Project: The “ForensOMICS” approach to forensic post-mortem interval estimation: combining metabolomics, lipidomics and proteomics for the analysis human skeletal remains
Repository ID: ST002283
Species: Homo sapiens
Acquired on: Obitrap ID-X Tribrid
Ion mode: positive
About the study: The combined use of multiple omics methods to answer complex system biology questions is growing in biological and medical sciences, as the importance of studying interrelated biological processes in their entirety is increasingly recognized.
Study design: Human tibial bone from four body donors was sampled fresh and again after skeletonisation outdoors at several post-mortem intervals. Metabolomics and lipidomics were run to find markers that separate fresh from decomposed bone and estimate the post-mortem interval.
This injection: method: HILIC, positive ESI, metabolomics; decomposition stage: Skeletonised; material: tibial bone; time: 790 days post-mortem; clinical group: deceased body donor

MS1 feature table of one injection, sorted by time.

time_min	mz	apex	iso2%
4.98	577.742	2.8e5	-
4.98	948.716	2.5e5	-
4.98	753.469	2.4e5	-
4.98	992.742	2.3e5	-
4.98	709.945	2.2e5	-
4.98	523.334	2.2e5	-
4.98	668.480	2.1e5	-
4.98	538.009	2.1e5	-
4.98	550.417	2.1e5	-
4.98	879.609	1.9e5	-
4.98	731.958	1.8e5	-
4.98	578.412	1.7e5	-
4.98	478.974	1.7e5	-
4.98	131.081	1.7e5	-
4.98	843.580	1.6e5	-
4.98	682.997	1.5e5	-
4.98	521.334	1.5e5	-
4.98	596.508	1.5e5	-
4.98	638.971	1.4e5	-
4.98	841.520	1.4e5	-
4.98	817.641	1.4e5	-
4.98	570.456	1.3e5	-
4.98	858.599	1.3e5	-
4.98	596.711	1.3e5	-
4.98	797.495	1.3e5	-
4.98	598.084	1.2e5	-
4.98	775.983	1.2e5	-
4.98	264.112	1.1e5	-
4.98	534.386	1.0e5	-
4.98	512.414	9.8e4	-
4.98	760.461	9.6e4	-
4.98	612.333	9.5e4	-
4.98	690.994	9.3e4	-
4.98	533.841	9.3e4	-
4.98	480.425	9.2e4	-
4.98	965.714	8.5e4	-
4.98	332.330	8.3e4	-
4.98	614.482	7.9e4	-
4.98	538.343	7.7e4	-
4.98	537.534	7.4e4	-
4.98	837.087	7.1e4	-
4.98	745.585	6.4e4	-
4.98	828.515	5.6e4	-
4.98	377.326	5.6e4	-
4.98	526.297	5.4e4	-
4.98	665.795	5.2e4	-
4.98	379.248	5.2e4	-
4.98	223.068	5.1e4	-
4.98	392.373	5.0e4	-
5.01	169.133	5.7e4	-
5.03	143.117	2.3e5	-
5.03	270.144	2.2e5	-
5.03	297.155	2.1e5	-
5.03	319.137	1.7e5	-
5.03	449.211	1.7e5	-
5.03	355.208	1.6e5	-
5.03	534.051	1.5e5	-
5.03	721.505	1.4e5	-
5.03	821.568	1.3e5	-
5.03	483.877	1.1e5	-
5.03	651.454	1.1e5	-
5.03	555.854	1.0e5	-
5.03	285.155	9.5e4	-
5.03	342.213	8.9e4	-
5.03	514.389	8.4e4	-
5.03	141.102	7.7e4	-
5.03	292.126	7.6e4	-
5.03	328.197	7.2e4	-
5.03	569.067	6.3e4	-
5.03	757.033	6.1e4	-
5.04	173.459	1.5e5	-
5.04	307.137	8.7e4	-
5.04	422.200	8.0e4	-
5.06	400.218	8.3e4	-
5.06	267.144	7.0e4	-
5.06	179.117	5.2e4	-
5.08	456.208	2.8e5	-
5.08	427.229	1.9e5	-
5.08	255.112	1.5e5	-
5.08	475.218	1.1e5	-
5.08	353.145	7.3e4	-
5.08	501.266	7.2e4	-
5.08	283.139	5.3e4	-
5.09	383.192	6.0e4	-
5.10	514.226	2.9e5	-
5.11	341.181	1.1e5	-
5.12	159.027	2.0e5	-
5.14	363.163	5.8e4	-
5.15	180.101	5.5e4	-
5.18	173.461	1.7e5	-
5.18	268.115	8.8e4	-
5.18	401.763	5.0e4	-
5.18	697.439	4.9e4	-
5.21	293.121	3.3e5	-
5.21	271.139	3.2e5	-
5.21	553.723	1.5e5	-
5.21	248.211	1.3e5	-
5.21	325.150	9.9e4	-
5.21	112.050	6.8e4	-
5.21	608.096	6.8e4	-
